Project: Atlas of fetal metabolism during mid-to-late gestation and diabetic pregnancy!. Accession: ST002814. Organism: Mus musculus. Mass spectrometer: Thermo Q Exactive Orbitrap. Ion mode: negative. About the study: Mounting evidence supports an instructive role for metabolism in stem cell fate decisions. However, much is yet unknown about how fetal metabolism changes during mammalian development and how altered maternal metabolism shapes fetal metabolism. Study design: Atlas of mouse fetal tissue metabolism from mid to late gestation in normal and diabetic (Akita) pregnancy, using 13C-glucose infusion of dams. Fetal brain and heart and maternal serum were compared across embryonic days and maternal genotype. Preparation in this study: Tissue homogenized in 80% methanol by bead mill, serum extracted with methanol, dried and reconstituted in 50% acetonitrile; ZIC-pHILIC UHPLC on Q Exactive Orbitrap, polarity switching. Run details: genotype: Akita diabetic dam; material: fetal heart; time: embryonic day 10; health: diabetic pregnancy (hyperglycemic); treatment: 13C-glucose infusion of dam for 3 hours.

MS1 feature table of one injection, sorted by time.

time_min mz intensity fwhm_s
3.58 240.085 2.1e5 54
3.58 90.018 1.4e5 38
3.58 322.077 1.3e5 57
3.58 115.003 1.2e5 63
3.58 198.954 9.7e4 110
3.58 259.014 4.4e4 57
3.58 147.077 4.1e4 35
3.58 321.081 3.5e4 51
3.58 451.174 3.4e4 45
3.58 445.200 3.3e4 38
3.58 184.990 3.2e4 38
3.58 136.006 2.4e4 25
3.58 203.056 2.4e4 60
3.58 166.030 2.3e4 38
3.58 129.999 2.2e4 114
3.58 256.094 2.0e4 32
3.58 293.136 2.0e4 38
3.58 259.921 1.9e4 41
3.64 125.000 1.8e5 38
3.64 200.092 1.4e5 121
3.64 392.069 1.3e5 48
3.64 400.055 1.2e5 48
3.64 187.097 9.4e4 57
3.64 88.039 7.4e4 54
3.64 218.114 5.4e4 35
3.64 440.141 4.7e4 32
3.64 215.073 4.3e4 25
3.64 262.067 4.2e4 51
3.64 344.112 3.6e4 32
3.64 218.065 3.5e4 29
3.64 163.027 2.8e4 48
3.64 459.196 2.7e4 41
3.64 517.234 2.2e4 45
3.69 462.192 1.8e5 88
3.69 281.099 1.2e5 63
3.69 221.030 1.0e5 44
3.69 165.030 5.5e4 44
3.69 413.160 4.2e4 25
3.69 114.019 3.2e4 63
3.69 182.977 2.8e4 73
3.69 218.143 2.5e4 29
3.69 368.014 2.5e4 19
3.69 218.081 2.1e4 32
3.69 390.071 2.1e4 22
3.69 275.936 2.1e4 16
3.69 248.114 1.8e4 38
3.69 141.055 1.7e4 22
3.69 160.024 1.7e4 51
3.69 231.041 1.5e4 16
3.69 432.118 1.5e4 13
3.74 117.018 1.9e5 48
3.74 178.071 1.7e5 44
3.74 157.050 9.9e4 26
3.74 218.018 5.3e4 29
3.74 218.092 5.2e4 45
3.74 312.093 2.9e4 35
3.74 216.031 2.7e4 38
3.74 405.137 2.3e4 35
3.74 165.997 2.2e4 22
3.74 269.080 2.1e4 38
3.74 419.207 1.9e4 19
3.74 410.043 1.7e4 44
3.74 427.230 1.6e4 22
3.80 330.087 1.2e5 22
3.80 164.002 1.1e5 35
3.80 189.004 8.4e4 32
3.80 276.932 6.9e4 85
3.80 230.101 5.6e4 38
3.80 256.156 4.0e4 22
3.80 161.008 3.3e4 29
3.80 397.183 2.8e4 19
3.80 202.072 2.8e4 66
3.80 201.994 2.2e4 13
3.80 140.977 2.2e4 63
3.80 123.019 1.9e4 19
3.80 235.121 1.5e4 19
3.85 112.051 1.8e5 38
3.85 385.129 1.4e5 26
3.85 326.125 5.8e4 48
3.85 112.971 3.2e4 22
3.85 187.999 2.9e4 25
3.85 180.041 2.8e4 41
3.85 166.046 2.6e4 70
3.85 109.040 2.4e4 47
3.85 276.182 2.3e4 60
3.85 214.988 2.3e4 26
3.85 404.995 2.1e4 22
3.85 393.071 2.0e4 35
3.85 171.077 1.8e4 38
3.85 234.098 1.6e4 16
3.90 185.013 2.1e5 54
3.90 103.035 8.4e4 22
3.90 175.061 8.3e4 63
3.90 105.043 7.1e4 44
3.90 339.983 6.2e4 26
3.90 100.003 4.1e4 38
3.90 191.075 2.5e4 29
3.90 93.000 2.4e4 19
3.90 170.020 2.3e4 22
3.90 124.006 1.8e4 22
3.90 345.097 1.8e4 13
3.90 479.124 1.7e4 38
3.90 175.097 1.5e4 19
3.96 142.050 1.8e5 57
3.96 103.067 1.3e5 22
3.96 107.060 1.1e5 57
3.96 153.030 6.4e4 54
3.96 402.154 5.8e4 29
3.96 336.899 4.0e4 101
3.96 379.172 3.2e4 35
3.96 72.992 2.9e4 57
3.96 398.122 2.5e4 19
3.96 166.010 1.7e4 16
4.01 139.998 3.1e5 28
4.01 103.011 8.1e4 41
4.01 216.087 7.4e4 57
4.01 298.106 5.3e4 51
4.01 103.025 4.3e4 51
4.01 296.100 4.0e4 51
4.01 192.087 3.6e4 50
4.01 400.138 1.5e4 22
4.06 190.072 2.0e5 47
4.06 235.072 1.2e5 28
4.06 158.081 7.9e4 60
4.06 164.048 3.2e4 22
4.06 121.014 3.1e4 66
4.06 460.176 2.8e4 79
4.06 367.172 2.7e4 16
4.06 253.130 2.5e4 38
4.06 164.065 2.3e4 13
4.06 133.017 1.7e4 19
4.12 84.950 2.6e5 19
4.12 302.065 2.4e5 16
4.12 292.141 1.4e5 38
4.12 179.011 1.3e5 38
4.12 327.024 8.7e4 22
4.12 103.042 8.6e4 41
4.12 304.062 8.0e4 13
4.12 177.076 7.2e4 82
4.12 147.044 6.5e4 31
4.12 103.053 5.7e4 35
4.12 256.920 4.8e4 25
4.12 182.997 4.6e4 142
4.12 313.141 4.4e4 25
4.12 232.023 3.6e4 13
4.12 169.086 3.6e4 35
4.12 224.060 3.1e4 41
4.12 274.112 3.0e4 47
4.12 126.019 2.7e4 28
4.12 203.103 2.5e4 22
4.12 277.185 2.3e4 57
4.12 255.124 2.1e4 32
4.12 245.139 2.0e4 44
4.17 89.017 1.9e5 13
4.17 89.010 1.1e5 25
4.17 245.078 1.1e5 35
4.17 120.066 1.1e5 41
4.17 103.031 3.9e4 28
4.17 164.092 3.4e4 19
4.17 88.956 3.3e4 31
4.17 164.057 3.1e4 29
4.17 410.088 3.0e4 25
4.17 103.026 3.0e4 25
4.17 375.160 2.9e4 22
4.17 135.060 2.6e4 19
4.17 167.034 2.5e4 28
4.17 204.051 2.2e4 25
4.17 301.120 2.2e4 44
4.17 252.035 2.0e4 19
4.22 239.040 3.0e5 35
4.22 201.057 2.7e5 28
4.22 371.034 1.5e5 51
4.22 92.042 1.4e5 16
4.22 103.050 1.1e5 19
4.22 238.128 7.2e4 166
4.22 279.126 6.8e4 22
4.22 200.061 6.6e4 28
4.22 202.988 5.8e4 38
4.22 300.124 5.2e4 54
4.22 185.515 4.1e4 41
4.22 186.076 4.0e4 47
4.22 246.079 3.8e4 19
4.22 300.145 3.6e4 22
4.22 184.952 3.5e4 44
4.22 103.044 3.3e4 25
4.22 94.990 3.1e4 133
4.22 189.030 2.7e4 50
4.22 305.088 2.6e4 25
4.22 199.028 2.6e4 38
4.22 198.015 2.4e4 19
4.22 119.070 2.3e4 31
4.22 231.087 1.7e4 25
4.27 89.029 3.7e5 25
4.27 233.084 3.0e5 28
4.27 89.011 2.9e5 25
4.27 263.125 1.2e5 38
4.27 503.219 1.1e5 50
4.27 103.028 1.0e5 35
4.27 238.044 8.9e4 28
4.27 90.049 8.3e4 19
